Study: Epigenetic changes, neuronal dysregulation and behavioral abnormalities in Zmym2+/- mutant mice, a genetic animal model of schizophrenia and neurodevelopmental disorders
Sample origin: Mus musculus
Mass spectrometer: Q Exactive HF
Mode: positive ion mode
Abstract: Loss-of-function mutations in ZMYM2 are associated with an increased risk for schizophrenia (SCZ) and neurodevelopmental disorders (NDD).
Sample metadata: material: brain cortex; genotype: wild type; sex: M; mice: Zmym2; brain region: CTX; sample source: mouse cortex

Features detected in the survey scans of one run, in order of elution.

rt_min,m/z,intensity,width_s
8.06,86.909,4.9e5,4
8.06,76.039,1.4e6,2
8.07,88.039,1.3e6,2
8.08,194.033,7.4e5,5
8.08,208.973,6.9e5,4
8.08,171.017,6.7e5,1
8.08,133.061,2.1e6,1
8.09,247.167,1.2e6,13
8.09,116.035,1.0e6,1
8.09,152.022,7.4e5,2
8.09,384.395,3.7e5,4
8.09,151.951,2.9e5,3
8.09,76.039,2.0e6,3
8.09,100.076,2.0e6,4
8.09,124.087,1.7e6,2
8.09,138.055,4.5e5,2
8.09,133.061,1.8e6,1
8.10,102.128,1.3e6,2
8.10,152.022,8.0e5,2
8.10,135.048,4.1e5,1
8.10,102.091,9.8e5,4
8.10,196.170,9.1e5,2
8.10,116.035,8.8e5,1
8.10,138.055,4.4e5,3
8.11,147.077,6.7e5,1
8.11,76.076,5.2e5,2
8.12,104.107,3.7e5,5
8.12,124.087,1.7e6,1
8.12,130.050,1.4e6,2
8.12,114.067,1.3e6,7
8.12,185.033,1.9e6,1
8.13,152.022,6.2e5,3
8.13,222.988,1.1e6,1
8.13,110.027,3.8e5,1
8.14,124.087,1.6e6,1
8.14,247.167,1.3e6,3
8.14,187.031,1.1e6,1
8.14,169.058,5.6e5,1
8.15,76.076,6.8e5,3
8.15,116.035,5.7e5,4
8.15,84.044,1.9e6,1
8.15,114.067,1.3e6,1
8.15,102.128,1.2e6,2
8.15,86.060,9.5e5,1
8.15,101.071,7.7e5,2
8.15,207.014,6.9e5,1
8.16,131.053,1.6e6,1
8.16,104.107,3.4e5,4
8.16,100.076,2.0e6,2
8.16,198.185,1.6e6,6
8.16,90.055,1.6e6,4
8.16,124.087,1.6e6,4
8.16,114.067,1.3e6,2
8.16,88.039,6.5e5,9
8.17,168.006,1.4e6,1
8.17,110.027,8.7e5,4
8.18,168.025,3.2e5,2
8.18,230.980,2.9e5,5
8.18,231.124,2.8e5,33
8.19,100.076,2.0e6,2
8.19,101.071,2.2e6,3
8.19,168.006,2.2e6,5
8.19,86.060,1.1e6,5
8.19,186.030,9.8e5,6
8.19,151.048,8.3e5,5
8.19,152.032,6.8e5,5
8.19,391.039,2.9e5,6
8.20,207.014,1.5e6,3
8.20,102.055,4.1e5,14
8.20,407.013,3.4e5,7
8.20,87.044,1.2e6,6
8.20,114.066,1.5e6,2
8.20,102.128,1.1e6,3
8.20,224.986,6.5e5,7
8.20,156.077,6.2e5,5
8.20,168.025,4.6e5,3
8.20,316.321,2.9e5,38
8.21,101.071,2.2e6,3
8.21,188.034,6.6e5,5
8.21,232.154,5.1e5,5
8.21,158.027,4.0e5,39
8.22,196.170,9.7e5,6
8.22,148.074,1.3e6,2
8.23,124.087,1.7e6,2
8.23,161.092,4.7e5,4
8.24,114.066,1.4e6,1
8.24,199.048,6.3e5,2
8.24,87.044,8.7e5,3
8.25,198.185,1.8e6,4
8.25,70.065,3.5e5,1
8.25,100.076,2.2e6,6
8.27,76.076,1.3e6,2
8.28,198.186,1.7e6,1
8.28,70.065,1.6e6,2
8.29,114.067,1.9e6,3
8.29,87.044,7.3e5,5
8.29,148.080,9.6e5,2
8.29,229.059,6.8e5,4
8.29,118.087,5.9e5,20
8.30,76.076,1.8e6,2
8.30,217.130,1.1e6,1
8.31,187.031,1.2e6,2
8.31,196.170,9.8e5,2
8.31,102.128,9.0e5,2
8.31,186.036,8.9e5,2
8.31,191.103,3.1e5,5
8.31,134.045,2.8e6,7
8.31,76.076,1.7e6,1
8.33,198.186,1.7e6,4
8.33,84.044,7.9e5,8
8.33,144.982,2.9e5,24
8.33,114.067,1.7e6,3
8.33,76.076,1.2e6,1
8.34,132.102,7.5e5,2
8.34,167.022,6.5e5,3
8.34,255.085,4.8e5,4
8.34,196.118,3.0e5,5
8.34,203.139,8.6e5,3
8.34,152.022,4.7e5,10
8.35,117.074,9.3e5,1
8.35,132.102,8.7e5,3
8.35,242.150,3.4e5,4
8.36,130.050,3.0e6,4
8.36,88.039,3.3e5,6
8.37,101.071,4.3e5,8
8.38,102.128,9.6e5,7
8.39,187.108,6.8e5,4
8.39,86.060,6.3e5,2
8.39,104.071,1.8e6,4
8.40,230.096,6.0e5,4
8.40,158.027,4.9e5,12
8.41,100.076,2.2e6,17
8.41,125.091,1.4e6,7
8.41,118.087,5.4e5,6
8.42,198.186,1.7e6,6
8.42,152.022,7.6e5,3
8.42,137.071,6.7e5,1
8.42,206.140,9.7e5,7
8.43,130.050,1.7e6,3
8.43,165.114,5.0e5,7
8.43,136.048,8.5e5,1
8.44,145.170,3.0e5,23
8.44,137.071,2.7e6,2
8.44,114.067,1.6e6,6
8.45,74.097,2.9e6,1
8.46,137.071,2.7e6,2
8.46,192.015,3.0e5,2
8.46,547.268,3.0e5,4
8.46,432.172,2.5e6,4
8.46,74.097,2.4e6,2
8.46,152.022,1.6e6,5
8.46,72.055,3.5e5,1
8.46,136.048,2.2e6,6
8.46,301.102,1.6e6,4
8.46,416.198,1.2e6,6
8.46,563.241,5.9e5,4
8.46,694.310,5.3e5,4
8.46,171.030,4.1e5,5
8.46,378.236,2.9e5,2
8.47,247.176,8.9e5,4
8.47,433.175,3.6e5,4
8.48,72.056,5.7e5,4
8.48,264.143,1.3e6,7
8.48,234.002,3.7e5,3
8.49,171.036,1.0e6,6
8.49,394.216,6.8e5,4
8.50,87.079,5.3e5,5
8.50,131.648,3.9e5,7
8.50,132.508,3.7e5,7
8.50,134.084,7.2e5,6
8.50,105.113,2.2e6,1
8.50,176.103,6.2e5,5
8.51,103.806,3.2e5,5
8.52,207.207,2.5e6,4
8.52,103.807,4.8e5,6
8.52,132.061,3.1e5,3
8.53,118.065,4.2e5,8
8.54,104.409,5.4e5,6
8.54,104.410,3.0e5,5
8.55,270.202,4.0e5,4
8.56,161.137,1.0e6,1
8.56,218.139,1.0e6,5
8.56,276.144,3.5e5,3
8.56,171.030,3.2e5,3
8.57,74.096,1.7e6,3
8.57,184.986,1.4e6,4
8.58,247.174,3.0e5,4
8.58,165.114,2.8e5,1
8.59,74.097,2.4e6,2
8.60,175.108,7.8e5,4
8.60,102.128,7.6e5,6
8.60,231.116,7.0e5,90
8.60,161.137,3.0e6,3
8.61,74.097,2.9e6,1
8.61,198.053,7.1e5,4
8.62,276.119,7.4e5,4
8.62,100.076,2.3e6,2
8.62,90.091,3.2e5,26
8.63,238.045,3.2e5,5
8.63,184.986,1.5e6,2
